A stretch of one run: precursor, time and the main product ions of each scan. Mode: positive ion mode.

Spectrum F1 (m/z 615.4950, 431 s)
strong (>30%): 320.2234 448.5344 574.3816 597.4368
medium (5-30%): 319.2237 471.3830 516.3103 559.3516 571.4778 596.4260

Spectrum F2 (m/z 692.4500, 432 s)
strong (>30%): 51.0760 126.8681 256.0587 274.1498 283.2626 311.2921 337.2759 511.8534 551.4985 618.4478

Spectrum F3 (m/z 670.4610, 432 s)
strong (>30%): 603.3458 652.3979
medium (5-30%): 512.2471 575.3502 585.3353 604.3164 604.3511 605.3484 606.3571 653.3869

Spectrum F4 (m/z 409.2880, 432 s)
strong (>30%): 69.0733 107.0811 227.1437 256.1444 265.1541 269.1885 283.1703 285.1878 369.2468 391.2910

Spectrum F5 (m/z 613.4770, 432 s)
strong (>30%): 317.2094 319.2161 319.2299 595.4281 596.4349 597.4459
medium (5-30%): 320.2376 335.2142 337.2399 520.4980

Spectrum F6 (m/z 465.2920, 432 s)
strong (>30%): 465.2902
medium (5-30%): 189.1271 325.1832 391.8981 425.3009 426.3053 437.2937 447.2733 448.2967 449.3091

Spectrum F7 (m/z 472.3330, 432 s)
strong (>30%): 472.3383
weak (<5%): 188.1259 310.1723 363.1893 413.2866 431.2579 431.2925 432.2869 435.2894 457.2937

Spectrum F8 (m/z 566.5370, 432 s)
strong (>30%): 276.2688 525.3513 548.4998
medium (5-30%): 184.1651 277.2644 277.2795 508.3090 525.2756 525.3118 527.3215

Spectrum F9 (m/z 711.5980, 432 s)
strong (>30%): 339.2519 396.2793 397.3141 650.4252 670.4048 701.3562 711.6079
medium (5-30%): 319.0923 367.1895 678.4404

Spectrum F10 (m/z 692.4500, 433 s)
strong (>30%): 270.0674 393.3502 495.2646 551.5056 650.3598 650.4020 651.3716 664.3934 679.0202 690.4856

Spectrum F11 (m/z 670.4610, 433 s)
strong (>30%): 577.3477 596.3885 603.3476 617.3287
medium (5-30%): 123.1179 613.4329 638.3825 652.4006 652.4391 653.4118

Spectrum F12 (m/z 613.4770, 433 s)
strong (>30%): 220.0609 319.2232 595.4189 595.4421 597.4539 598.4523
medium (5-30%): 333.2054 335.2176 596.4208 596.4525

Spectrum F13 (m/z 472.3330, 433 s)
strong (>30%): 431.2904 472.3364
medium (5-30%): 173.1338 351.1622 365.2652 431.3919 439.3148 440.3275 454.3377 457.2993

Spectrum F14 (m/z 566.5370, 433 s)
strong (>30%): 276.2686
medium (5-30%): 98.0612 277.2720 495.3486 524.2908 525.3157 527.2983 527.3271 548.5139 549.5101

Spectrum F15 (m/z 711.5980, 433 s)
strong (>30%): 149.0971 244.0150 250.2715 285.0642 319.0920 320.0972 356.1184 356.3143 395.2752 609.2914

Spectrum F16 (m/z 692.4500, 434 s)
strong (>30%): 270.0776 551.4890 650.3831 690.5056
medium (5-30%): 184.0707 435.3484 485.3601 552.4951 652.3900 674.4745

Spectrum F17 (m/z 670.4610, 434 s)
strong (>30%): 119.0865 205.0335 280.1117 296.0406 296.0584 556.3004 603.3536 604.3311 630.3743 632.3253

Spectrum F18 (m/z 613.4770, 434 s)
strong (>30%): 335.2213 523.3699 595.4318 595.4594 596.4367 597.4448 598.4395
medium (5-30%): 301.2110 319.2226 554.3314

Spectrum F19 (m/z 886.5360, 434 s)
strong (>30%): 463.2743 464.2859 492.0912
medium (5-30%): 199.0791 214.0875 288.1334 377.0505 415.2077 445.2533 870.5264

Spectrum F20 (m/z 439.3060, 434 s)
strong (>30%): 147.1091 149.1314 163.1520 173.1259 205.1652 421.3082 423.3647 424.3560 439.3057
medium (5-30%): 215.1853

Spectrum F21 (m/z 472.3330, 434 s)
strong (>30%): 198.1087 431.2746 431.2977 432.3087 433.2598 433.2813 439.3072 439.3334
medium (5-30%): 412.2799 440.3296

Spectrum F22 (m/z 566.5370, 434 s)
strong (>30%): 276.2699 277.2705 548.4929
medium (5-30%): 109.1019 240.9797 259.2460 294.2795 489.2835 523.3056 525.3238

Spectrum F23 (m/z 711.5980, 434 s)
strong (>30%): 244.0212 670.2941
medium (5-30%): 319.0906 513.2688 526.2814 573.3680 638.3201 638.3491 639.3478 671.3790

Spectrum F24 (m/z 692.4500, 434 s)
strong (>30%): 270.0741 690.5072
medium (5-30%): 259.1764 300.1501 354.2350 375.2991 380.2191 602.3877 610.3824 638.3805

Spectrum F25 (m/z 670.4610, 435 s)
strong (>30%): 232.0544 244.0229 248.0945 284.2438 296.0524 296.0634 359.2142 603.3450 613.4375 635.3463

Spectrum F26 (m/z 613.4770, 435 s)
strong (>30%): 335.2196 523.3815 595.4277 596.3336
medium (5-30%): 523.3638 577.4249 596.4388 597.3289 597.4456 597.4771

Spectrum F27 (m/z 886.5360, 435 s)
strong (>30%): 463.2775 464.2783 492.0908
medium (5-30%): 442.3188 445.2772 462.2804 471.0780 493.1001 495.0817 651.3902

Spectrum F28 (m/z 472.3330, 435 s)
strong (>30%): 57.0346 431.2838 472.3374
medium (5-30%): 135.1180 323.0981 432.3112 433.2466 433.2708 435.2918 470.2008

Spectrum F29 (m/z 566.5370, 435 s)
strong (>30%): 276.2681 548.4998 552.3027
medium (5-30%): 155.0330 184.1672 194.1907 277.2750 525.3185 527.3381 549.5051

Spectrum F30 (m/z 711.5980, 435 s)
strong (>30%): 244.0175 638.3487
medium (5-30%): 169.0947 319.1076 453.3185 543.3480 670.3693 671.3779 672.3827 695.6769

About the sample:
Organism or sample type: Lecanicillium psalliotae
Mass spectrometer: Xevo TQ MS
Strain: H35
Medium: oats
Dataset: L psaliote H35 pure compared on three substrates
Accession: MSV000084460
